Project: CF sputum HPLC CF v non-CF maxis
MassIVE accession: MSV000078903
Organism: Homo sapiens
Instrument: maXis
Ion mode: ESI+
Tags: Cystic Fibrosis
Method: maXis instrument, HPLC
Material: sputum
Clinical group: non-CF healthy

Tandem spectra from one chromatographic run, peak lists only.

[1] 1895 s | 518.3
(104.1, 38) (147.0, 999) (148.0, 34) (165.0, 37) (239.2, 47) (257.3, 43) (313.3, 575) (314.3, 174) (459.3, 317) (460.3, 62)

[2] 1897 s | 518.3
(147.0, 999) (239.2, 36) (257.3, 37) (313.3, 618) (314.3, 114) (315.3, 29) (335.3, 44) (459.3, 296) (460.3, 66) (518.3, 34)

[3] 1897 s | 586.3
(147.0, 866) (199.1, 245) (298.3, 100) (311.3, 109) (313.3, 359) (314.3, 124) (459.3, 999) (460.3, 368) (518.3, 748) (519.3, 130)

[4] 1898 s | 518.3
(147.0, 999) (148.0, 21) (165.0, 43) (239.2, 39) (313.3, 539) (314.3, 145) (459.3, 288) (460.3, 61) (518.3, 30)

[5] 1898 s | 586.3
(147.0, 662) (159.0, 75) (165.0, 71) (199.1, 73) (313.3, 338) (314.3, 71) (459.3, 999) (460.3, 423) (518.3, 543) (519.3, 199)

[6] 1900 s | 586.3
(147.0, 999) (199.1, 93) (298.3, 100) (313.3, 319) (315.3, 69) (459.3, 866) (460.3, 135) (461.3, 66) (518.3, 572) (519.3, 102)

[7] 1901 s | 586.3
(104.1, 116) (147.0, 919) (298.3, 136) (311.3, 188) (313.3, 309) (314.3, 118) (459.3, 999) (460.3, 193) (518.3, 667) (519.3, 152)

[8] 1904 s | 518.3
(147.0, 999) (165.0, 50) (239.2, 33) (257.3, 34) (313.3, 851) (314.3, 142) (335.3, 33) (459.3, 372) (460.3, 125) (518.3, 44)

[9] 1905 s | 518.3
(104.1, 70) (147.0, 999) (148.0, 48) (165.0, 56) (184.1, 52) (257.3, 61) (313.3, 767) (314.3, 182) (459.3, 337) (460.3, 137)

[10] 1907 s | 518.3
(131.7, 42) (147.0, 999) (148.0, 51) (184.1, 45) (257.3, 42) (313.3, 586) (314.3, 111) (335.3, 54) (459.3, 410) (460.3, 111)

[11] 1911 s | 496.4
(91.4, 49) (104.1, 128) (129.1, 49) (159.0, 159) (184.1, 999) (185.1, 55) (186.1, 72) (227.0, 102) (267.2, 68) (313.3, 62)

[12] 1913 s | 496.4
(104.1, 153) (159.0, 80) (184.1, 999) (185.0, 54) (185.1, 100) (186.1, 50) (227.0, 62) (258.1, 46) (320.2, 50) (496.4, 72)

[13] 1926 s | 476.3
(121.0, 228) (164.0, 103) (195.0, 183) (313.3, 285) (314.3, 122) (353.3, 143) (415.2, 207) (433.2, 999) (434.2, 211) (476.3, 217)

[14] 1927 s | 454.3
(46.0, 30) (99.0, 62) (109.1, 30) (124.0, 35) (151.2, 39) (155.0, 57) (282.3, 155) (313.3, 999) (314.3, 196) (315.3, 38)

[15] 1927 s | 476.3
(121.0, 96) (146.0, 144) (164.0, 106) (195.0, 201) (313.3, 570) (314.3, 177) (353.3, 118) (415.2, 154) (433.2, 999) (434.2, 112)

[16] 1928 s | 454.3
(95.1, 40) (99.0, 50) (155.0, 62) (173.0, 39) (216.1, 38) (257.3, 56) (282.3, 108) (313.3, 999) (314.3, 241) (315.3, 48)

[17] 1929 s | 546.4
(87.9, 59) (104.1, 297) (114.1, 59) (125.0, 86) (166.1, 67) (184.1, 999) (258.1, 171) (459.3, 57) (528.4, 90) (546.4, 93)

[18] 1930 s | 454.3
(97.1, 42) (155.0, 52) (173.0, 46) (239.2, 50) (257.3, 64) (282.3, 156) (283.3, 53) (313.3, 999) (314.3, 332) (315.3, 51)

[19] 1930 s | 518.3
(104.1, 722) (105.1, 103) (147.0, 369) (184.1, 53) (313.3, 206) (314.3, 72) (415.2, 55) (459.3, 999) (460.3, 267) (461.3, 90)

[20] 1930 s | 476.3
(121.0, 73) (146.0, 100) (177.0, 83) (195.0, 254) (313.3, 717) (314.3, 134) (415.2, 171) (433.2, 999) (434.2, 201) (435.2, 73)

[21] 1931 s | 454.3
(95.1, 46) (99.0, 103) (109.1, 32) (137.1, 48) (155.0, 64) (239.2, 33) (282.3, 162) (311.1, 34) (313.3, 999) (314.3, 300)

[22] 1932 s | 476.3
(121.0, 186) (146.0, 81) (164.0, 78) (177.0, 135) (195.0, 320) (313.3, 574) (353.3, 78) (415.2, 136) (433.2, 999) (434.2, 287)

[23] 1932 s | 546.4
(104.1, 353) (166.1, 43) (184.1, 999) (184.9, 46) (185.1, 124) (258.1, 67) (363.3, 55) (459.3, 66) (528.4, 64) (546.4, 108)

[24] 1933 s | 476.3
(121.0, 285) (146.0, 109) (195.0, 536) (313.3, 559) (314.3, 155) (339.3, 98) (353.3, 104) (415.2, 253) (433.2, 999) (434.3, 276)

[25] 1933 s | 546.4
(69.8, 66) (104.1, 376) (147.0, 85) (184.1, 999) (185.1, 115) (258.1, 95) (339.3, 66) (363.3, 107) (529.4, 98) (546.4, 134)

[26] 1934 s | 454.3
(99.0, 49) (124.0, 62) (155.0, 65) (155.2, 48) (216.1, 65) (239.2, 51) (282.3, 267) (313.3, 999) (314.3, 244) (315.3, 106)

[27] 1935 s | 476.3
(146.0, 79) (164.0, 76) (195.0, 243) (313.3, 581) (314.3, 99) (335.3, 107) (415.2, 186) (433.2, 999) (434.2, 161) (435.3, 87)

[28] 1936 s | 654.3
(104.1, 436) (261.0, 96) (311.1, 88) (438.2, 126) (459.3, 651) (460.3, 360) (461.3, 96) (518.3, 999) (519.3, 165) (574.2, 88)

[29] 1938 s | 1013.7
(104.1, 450) (105.1, 67) (459.3, 105) (518.3, 999) (519.3, 303) (521.4, 59) (586.3, 69) (599.4, 62) (801.6, 51) (1013.7, 131)

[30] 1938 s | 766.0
(104.1, 222) (227.0, 93) (362.9, 76) (424.9, 51) (459.3, 103) (460.3, 54) (518.3, 999) (519.3, 215) (520.3, 73) (586.3, 61)

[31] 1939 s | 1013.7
(104.1, 566) (459.3, 112) (490.8, 71) (496.4, 77) (510.4, 91) (517.0, 62) (518.3, 999) (519.3, 519) (520.3, 88) (1013.7, 147)

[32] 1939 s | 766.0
(46.5, 50) (104.1, 125) (348.2, 52) (424.9, 42) (459.3, 77) (518.3, 999) (519.3, 389) (520.3, 129) (521.3, 62) (586.3, 54)

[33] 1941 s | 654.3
(104.1, 101) (104.1, 956) (313.3, 116) (437.2, 159) (459.3, 999) (460.3, 217) (505.2, 94) (518.3, 988) (519.3, 195) (520.3, 116)

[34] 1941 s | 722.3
(104.1, 211) (173.1, 91) (184.1, 586) (242.9, 126) (359.3, 100) (459.3, 240) (505.2, 117) (518.3, 999) (519.3, 208) (520.3, 105)

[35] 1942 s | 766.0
(104.1, 236) (424.9, 66) (459.2, 66) (467.3, 69) (473.6, 72) (518.3, 999) (519.3, 346) (520.3, 94) (631.3, 66) (736.6, 66)

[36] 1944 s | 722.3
(104.1, 104) (129.1, 74) (184.1, 999) (185.1, 101) (360.3, 68) (409.3, 80) (437.2, 71) (459.3, 202) (518.3, 407) (519.3, 155)

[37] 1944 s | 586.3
(104.1, 646) (105.1, 120) (147.0, 90) (313.3, 90) (437.2, 88) (459.3, 999) (460.3, 391) (461.3, 65) (518.3, 622) (519.3, 189)

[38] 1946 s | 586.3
(47.4, 94) (104.1, 619) (147.0, 90) (265.3, 90) (437.2, 185) (459.3, 999) (460.3, 311) (461.3, 94) (518.3, 677) (519.3, 206)

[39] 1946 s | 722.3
(104.1, 179) (125.0, 107) (184.1, 999) (185.1, 209) (227.0, 248) (279.3, 149) (362.9, 107) (518.3, 585) (519.3, 141) (666.5, 201)

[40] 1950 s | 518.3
(75.6, 88) (82.5, 78) (104.1, 319) (147.0, 124) (159.0, 88) (184.1, 999) (313.3, 228) (314.3, 94) (459.3, 888) (460.3, 264)

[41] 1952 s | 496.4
(104.1, 223) (125.0, 41) (159.0, 74) (184.1, 999) (185.1, 104) (227.0, 40) (258.1, 39) (313.3, 60) (479.4, 39) (496.3, 60)

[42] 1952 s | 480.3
(95.1, 136) (109.1, 174) (121.1, 293) (135.1, 218) (178.2, 167) (247.2, 102) (308.3, 133) (309.3, 99) (339.3, 999) (340.3, 324)

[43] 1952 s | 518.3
(104.1, 189) (107.0, 56) (125.0, 135) (147.0, 100) (184.1, 999) (314.3, 110) (342.2, 56) (459.3, 257) (460.3, 122) (518.4, 66)

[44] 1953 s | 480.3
(95.1, 97) (109.1, 107) (111.1, 93) (111.1, 97) (121.1, 90) (265.3, 115) (309.3, 83) (339.3, 999) (340.3, 317) (341.3, 88)

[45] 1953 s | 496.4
(104.1, 478) (126.0, 54) (159.0, 136) (166.1, 61) (170.5, 66) (184.1, 999) (185.1, 127) (227.0, 166) (478.3, 80) (496.4, 103)

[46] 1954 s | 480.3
(95.1, 97) (111.1, 85) (121.1, 131) (135.1, 113) (149.1, 81) (247.3, 102) (265.3, 106) (308.3, 88) (339.3, 999) (340.3, 240)

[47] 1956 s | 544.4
(97.1, 60) (147.0, 999) (148.0, 73) (339.3, 557) (340.3, 222) (341.3, 80) (459.3, 63) (485.3, 406) (486.3, 58) (544.4, 73)

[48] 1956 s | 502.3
(121.0, 474) (123.1, 107) (137.1, 100) (164.0, 333) (227.0, 107) (265.3, 115) (339.3, 999) (340.3, 270) (361.3, 118) (459.3, 270)

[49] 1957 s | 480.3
(97.1, 97) (111.1, 110) (121.1, 171) (135.1, 153) (149.1, 97) (247.3, 204) (266.3, 110) (308.3, 138) (339.3, 999) (340.3, 419)

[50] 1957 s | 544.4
(147.0, 999) (148.0, 109) (165.0, 88) (184.1, 104) (339.3, 341) (341.3, 81) (361.3, 102) (485.3, 452) (486.3, 135) (544.4, 135)

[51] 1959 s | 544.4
(147.0, 999) (184.1, 49) (208.0, 47) (339.3, 568) (340.3, 90) (341.3, 67) (363.3, 50) (485.3, 336) (486.3, 82) (544.4, 109)

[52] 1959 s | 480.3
(95.1, 128) (109.1, 113) (121.1, 154) (135.1, 110) (149.1, 116) (167.1, 139) (265.3, 119) (266.3, 122) (339.3, 999) (340.3, 267)

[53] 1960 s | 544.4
(107.1, 51) (147.0, 999) (184.1, 68) (265.3, 104) (339.3, 701) (340.3, 220) (485.3, 410) (486.3, 162) (487.3, 63) (544.3, 82)

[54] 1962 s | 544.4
(104.1, 34) (147.0, 999) (148.0, 34) (339.3, 563) (340.3, 149) (361.3, 102) (485.3, 510) (486.3, 93) (487.3, 35) (544.4, 164)

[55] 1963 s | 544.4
(104.1, 52) (147.0, 999) (165.0, 37) (184.1, 76) (339.3, 477) (340.3, 170) (361.3, 55) (485.3, 355) (486.3, 141) (544.4, 76)

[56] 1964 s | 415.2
(107.1, 197) (118.8, 74) (119.1, 999) (120.1, 149) (133.1, 126) (134.1, 156) (181.0, 85) (208.9, 89) (225.1, 85) (413.3, 89)

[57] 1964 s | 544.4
(104.1, 31) (147.0, 999) (148.0, 31) (184.1, 44) (339.3, 524) (340.3, 145) (361.3, 34) (485.3, 428) (486.3, 93) (544.4, 84)

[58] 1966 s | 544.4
(109.1, 29) (147.0, 999) (148.0, 42) (165.0, 42) (247.3, 33) (339.3, 341) (340.3, 136) (485.3, 287) (486.3, 98) (544.3, 87)

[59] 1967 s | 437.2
(169.1, 91) (222.0, 67) (241.2, 61) (259.1, 82) (266.3, 182) (282.3, 100) (303.1, 239) (304.1, 106) (369.3, 61) (437.2, 999)

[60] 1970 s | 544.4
(147.0, 999) (148.0, 122) (209.1, 116) (247.2, 91) (339.3, 579) (340.3, 285) (341.3, 103) (485.3, 677) (486.3, 150) (544.3, 91)

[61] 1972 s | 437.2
(135.1, 82) (226.3, 284) (241.2, 161) (259.1, 147) (266.3, 72) (303.1, 260) (304.1, 116) (319.1, 68) (381.4, 82) (437.2, 999)

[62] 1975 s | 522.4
(106.1, 174) (125.0, 137) (173.0, 96) (184.1, 999) (185.1, 255) (258.1, 92) (339.3, 229) (340.3, 248) (365.1, 92) (481.3, 92)

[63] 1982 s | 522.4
(104.1, 193) (109.1, 61) (184.1, 999) (185.1, 105) (200.9, 61) (246.0, 61) (258.1, 110) (339.3, 113) (463.2, 132) (519.3, 61)

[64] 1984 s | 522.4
(104.1, 387) (155.0, 97) (184.1, 999) (185.1, 97) (217.1, 91) (339.3, 164) (340.3, 71) (341.3, 102) (463.2, 117) (522.4, 104)

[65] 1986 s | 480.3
(104.1, 236) (135.1, 63) (155.0, 80) (184.1, 94) (192.2, 63) (308.3, 99) (339.3, 999) (340.3, 133) (341.3, 89) (348.1, 87)

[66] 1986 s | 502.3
(121.0, 121) (164.0, 134) (195.0, 179) (339.3, 262) (340.9, 86) (441.3, 73) (445.3, 105) (459.0, 77) (459.3, 999) (460.3, 220)

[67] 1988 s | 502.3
(121.0, 114) (146.0, 222) (195.0, 247) (339.3, 321) (379.3, 176) (441.2, 240) (445.3, 176) (459.3, 999) (460.3, 216) (461.3, 160)

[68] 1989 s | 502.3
(121.0, 196) (177.0, 230) (195.0, 214) (339.3, 502) (379.3, 182) (441.2, 188) (445.3, 370) (459.3, 999) (460.3, 333) (461.3, 130)

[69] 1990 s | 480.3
(104.1, 351) (125.0, 93) (149.1, 95) (155.0, 85) (184.1, 278) (308.3, 195) (309.3, 92) (339.3, 999) (340.3, 211) (341.3, 158)

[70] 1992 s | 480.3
(104.1, 506) (125.0, 70) (155.0, 106) (173.0, 75) (184.1, 289) (265.3, 74) (308.3, 159) (309.3, 76) (339.3, 999) (340.3, 208)

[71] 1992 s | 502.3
(104.1, 126) (121.0, 178) (159.0, 98) (195.0, 292) (339.3, 465) (340.3, 134) (441.2, 204) (445.3, 201) (459.3, 999) (460.3, 277)

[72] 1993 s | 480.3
(104.1, 642) (125.0, 88) (135.1, 72) (155.0, 68) (184.1, 247) (265.3, 81) (308.3, 246) (339.3, 999) (340.3, 386) (341.3, 100)

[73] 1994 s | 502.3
(104.1, 145) (121.0, 330) (195.0, 421) (339.3, 578) (340.3, 157) (379.3, 153) (441.2, 139) (445.3, 324) (459.3, 999) (460.3, 222)

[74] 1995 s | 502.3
(104.1, 91) (121.0, 267) (177.0, 85) (195.0, 267) (339.3, 510) (340.3, 118) (441.2, 155) (445.3, 328) (459.3, 999) (460.3, 375)

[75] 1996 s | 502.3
(104.1, 302) (121.0, 197) (159.0, 129) (195.0, 203) (339.3, 440) (379.3, 127) (445.3, 365) (459.3, 999) (460.3, 343) (461.3, 122)

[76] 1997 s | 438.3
(101.3, 67) (155.0, 151) (235.0, 99) (262.0, 76) (266.3, 999) (267.3, 469) (284.3, 358) (285.3, 154) (364.3, 114) (420.3, 84)

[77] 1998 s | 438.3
(99.0, 79) (112.1, 47) (142.0, 50) (155.0, 122) (266.3, 999) (267.3, 247) (284.3, 388) (321.1, 57) (364.3, 114) (380.4, 52)

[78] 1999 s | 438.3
(99.0, 31) (136.0, 38) (155.0, 84) (266.3, 999) (267.3, 160) (284.3, 240) (285.3, 78) (364.3, 80) (365.3, 46) (420.3, 34)

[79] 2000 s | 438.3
(99.0, 24) (109.1, 25) (155.0, 57) (266.3, 999) (267.3, 191) (268.3, 39) (284.3, 154) (285.3, 95) (364.3, 48)

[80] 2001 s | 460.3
(121.0, 263) (139.0, 94) (146.0, 112) (177.0, 999) (178.0, 179) (179.0, 112) (337.3, 121) (399.2, 94) (417.2, 981) (418.3, 79)

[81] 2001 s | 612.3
(104.1, 999) (138.1, 120) (147.0, 111) (227.0, 146) (264.3, 96) (482.3, 102) (485.3, 847) (486.3, 260) (544.3, 485) (545.4, 193)

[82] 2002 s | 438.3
(98.1, 22) (99.0, 34) (155.0, 62) (266.3, 999) (267.3, 259) (284.3, 232) (285.3, 53) (364.3, 43)

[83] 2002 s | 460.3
(121.0, 148) (146.0, 108) (164.0, 75) (177.0, 999) (195.0, 73) (212.2, 75) (338.3, 69) (399.2, 96) (417.2, 951) (418.2, 148)

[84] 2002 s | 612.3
(104.1, 999) (138.1, 136) (248.1, 87) (340.3, 132) (361.3, 87) (485.3, 779) (486.3, 178) (544.3, 609) (545.4, 285) (546.4, 125)

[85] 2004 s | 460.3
(121.0, 120) (146.0, 183) (177.0, 982) (178.0, 121) (195.0, 125) (337.3, 181) (399.2, 136) (417.2, 999) (418.3, 269) (458.5, 153)

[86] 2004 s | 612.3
(104.1, 999) (105.1, 73) (264.3, 96) (280.7, 75) (463.2, 151) (485.3, 569) (486.3, 117) (487.3, 171) (544.4, 331) (545.4, 142)

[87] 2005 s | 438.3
(99.0, 28) (155.0, 89) (266.3, 999) (267.3, 162) (268.3, 25) (284.3, 195) (285.3, 21) (364.3, 65) (438.3, 21)

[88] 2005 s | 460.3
(121.0, 115) (146.0, 86) (177.0, 999) (195.0, 106) (212.2, 102) (366.4, 120) (399.2, 117) (417.2, 660) (418.2, 145) (458.5, 88)

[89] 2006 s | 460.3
(121.0, 270) (146.0, 168) (177.0, 999) (195.0, 126) (212.2, 223) (337.3, 131) (366.4, 186) (417.2, 968) (418.3, 312) (458.5, 174)

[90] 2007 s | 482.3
(104.1, 326) (125.0, 165) (168.0, 567) (184.1, 223) (186.0, 311) (421.2, 999) (422.2, 263) (439.2, 223) (480.4, 216) (482.3, 165)

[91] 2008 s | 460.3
(121.0, 140) (177.0, 863) (195.0, 220) (212.2, 233) (337.3, 125) (366.4, 209) (399.2, 155) (417.2, 999) (418.3, 209) (458.5, 260)

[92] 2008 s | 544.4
(104.1, 665) (105.1, 85) (147.0, 195) (177.0, 65) (339.3, 143) (441.2, 58) (459.3, 88) (485.3, 999) (486.3, 272) (544.4, 107)

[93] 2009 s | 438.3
(99.0, 37) (142.0, 33) (155.0, 136) (221.1, 24) (266.3, 999) (267.3, 283) (268.3, 41) (284.3, 181) (285.3, 63) (364.3, 81)

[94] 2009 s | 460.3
(121.0, 290) (146.0, 217) (177.0, 993) (195.0, 214) (212.2, 186) (337.3, 159) (366.4, 226) (399.2, 113) (417.2, 999) (418.3, 174)

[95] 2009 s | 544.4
(104.1, 999) (105.1, 85) (147.0, 131) (209.0, 95) (339.3, 126) (361.3, 93) (442.3, 75) (485.3, 947) (486.3, 286) (544.3, 111)

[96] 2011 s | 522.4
(104.1, 355) (125.0, 119) (184.1, 999) (185.1, 178) (258.1, 66) (339.3, 125) (340.3, 53) (504.4, 125) (505.4, 50) (522.4, 94)

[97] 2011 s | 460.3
(121.0, 227) (146.0, 184) (177.0, 999) (195.0, 107) (337.3, 107) (366.4, 169) (399.2, 92) (417.3, 542) (418.3, 126) (458.5, 98)

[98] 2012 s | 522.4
(104.1, 439) (104.5, 48) (125.0, 70) (135.1, 50) (184.1, 999) (185.1, 64) (339.3, 104) (340.3, 50) (504.4, 60) (522.4, 78)

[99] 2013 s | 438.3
(104.1, 58) (115.1, 90) (147.0, 151) (186.0, 61) (266.3, 999) (267.3, 141) (284.3, 207) (285.3, 100) (322.1, 61) (364.3, 80)

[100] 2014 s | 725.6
(147.0, 215) (159.0, 117) (184.1, 140) (326.3, 121) (482.3, 164) (542.5, 433) (543.5, 215) (666.5, 999) (667.5, 429) (725.6, 226)
